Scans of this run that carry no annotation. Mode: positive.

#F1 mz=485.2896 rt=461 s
187.1097 40
210.1813 75
237.1245 47
255.1499 100
286.2007 58
329.2261 63
377.8920 41
405.2974 89
407.1497 23
421.2378 37
429.2345 57
437.2353 25
440.2536 39
455.8393 43
467.3415 36
481.2655 52

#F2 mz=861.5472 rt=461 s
383.3083 4
441.2237 5
442.2307 4
507.2711 100
508.2747 32
509.2751 5
599.5007 5
600.5054 4
765.5313 11
766.5347 5

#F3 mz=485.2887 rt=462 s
187.0981 77
190.1214 47
197.0849 56
224.1281 55
239.1107 49
241.0816 97
251.1285 61
261.0164 55
305.1422 64
313.1919 42
314.2300 91
325.7412 42
334.8459 77
337.2146 48
353.2490 35
355.3156 49
361.1832 40
365.3037 100
373.2600 57
381.2061 48
405.2984 95
427.0798 45
437.2572 58
438.7905 45
445.4558 39
450.2370 48
466.3604 39
468.3124 44

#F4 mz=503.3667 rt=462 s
189.1107 31
195.1015 31
205.1182 36
213.0652 46
239.0979 61
245.1629 35
252.1903 61
263.1728 58
303.2315 32
312.1318 45
333.1657 35
365.2949 50
372.2349 31
378.2057 40
379.2115 42
380.8736 29
383.2164 58
385.2449 58
387.1120 36
393.1425 28
404.2108 28
423.2491 45
427.3375 100
445.3284 46
447.2302 51
448.2983 60
501.2143 41
501.3083 38

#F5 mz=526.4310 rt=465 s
178.1165 46
183.1350 86
195.0993 53
214.0473 84
239.1467 100
256.1544 63
311.2267 64
314.1004 67
325.2042 50
328.2042 83
357.0518 49
367.2593 61
377.2018 57
383.3039 93
390.2477 83
407.2456 52
443.3061 63
448.3135 70
449.3122 55
466.2731 50
467.0558 77
493.7685 57
495.3333 52
501.8859 74
505.2535 46
505.3126 42
521.7363 51
523.2590 65

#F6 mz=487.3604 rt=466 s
179.0656 1
195.0740 2
229.1907 1
238.1048 1
277.2022 1
285.2221 1
290.0164 1
303.0833 1
318.8914 2
376.1755 1
377.1622 1
384.2669 1
385.2378 1
406.3061 1
419.9919 1
427.2177 2
485.2516 11
487.3596 100

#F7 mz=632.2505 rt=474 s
175.1334 24
175.1558 26
187.1243 26
281.0961 92
311.2927 73
327.2059 38
337.2100 23
353.2277 24
364.1266 24
367.1315 97
381.1484 33
411.2386 26
453.1717 24
467.1836 36
469.1399 31
489.7534 22
502.6852 23
503.6837 24
539.2007 44
540.2141 37
546.2280 24
546.7101 46
557.6277 24
573.3027 55
589.2654 38
625.2346 42
629.4741 29
632.2563 100

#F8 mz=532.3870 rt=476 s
184.0683 16
210.0961 11
233.1697 13
261.1236 11
263.0558 16
263.1062 20
291.2135 22
310.1831 16
327.2284 25
339.2224 12
350.2681 19
357.1550 11
409.3201 16
410.3983 10
412.3517 15
450.3344 19
461.3560 11
474.2856 16
475.1124 10
476.2732 13
485.2924 12
502.3270 12
508.7639 11
512.3445 13
529.2721 88
530.2823 100
530.3438 14
530.4107 11

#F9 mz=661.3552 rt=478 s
188.0967 2
209.0086 2
273.0622 2
293.2136 3
345.1584 2
357.1692 2
375.1959 2
393.2030 2
448.2642 2
492.3268 2
503.3278 2
513.3199 2
522.8061 2
541.4126 2
558.8189 2
562.3627 2
572.7780 2
572.8615 2
580.3461 2
581.3953 2
605.2169 2
610.3350 2
621.3978 2
627.3928 3
628.8912 3
646.3969 2
658.3580 2
661.3555 100

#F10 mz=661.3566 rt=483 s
200.1283 1
251.1828 1
276.1522 1
293.1673 1
297.6748 1
365.1257 1
377.3204 1
379.3007 1
407.2510 1
416.1756 1
437.8910 1
442.2327 1
447.2838 2
481.2926 3
483.3071 1
484.2993 1
541.4059 1
542.4078 1
548.2748 1
550.3157 1
579.8467 1
581.4033 1
593.0184 1
605.5269 1
612.5147 1
643.8788 1
658.4272 1
661.3539 100

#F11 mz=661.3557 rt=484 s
209.1199 1
267.0068 1
312.2137 1
329.3463 1
349.1208 1
361.2082 1
374.2244 1
383.6999 1
403.7566 1
409.2536 1
417.3005 1
437.2384 1
478.2569 1
492.3304 1
500.2768 1
503.3391 1
503.5121 1
517.4833 1
541.4012 2
565.3578 1
583.3477 1
585.2911 1
604.3371 1
627.3608 1
632.3704 1
633.1313 1
657.9222 1
661.3549 100

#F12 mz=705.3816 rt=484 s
177.1088 1
184.0744 4
185.0759 1
238.1485 1
259.1081 1
266.1810 1
276.0997 1
331.2196 1
337.1663 1
437.3093 1
481.2984 2
481.9381 1
485.2601 1
500.4524 1
502.3235 1
505.3212 1
561.4878 5
562.4929 4
563.7108 1
567.3304 1
604.4379 3
605.4424 1
647.3762 1
685.4315 1
685.5218 1
702.3601 1
702.4471 2
705.3806 100

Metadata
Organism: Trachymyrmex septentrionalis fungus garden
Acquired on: maXis
Run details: material: fungus garden; method: C18 reversed phase, ESI, maXis Q-TOF; extract: dichloromethane/methanol
Data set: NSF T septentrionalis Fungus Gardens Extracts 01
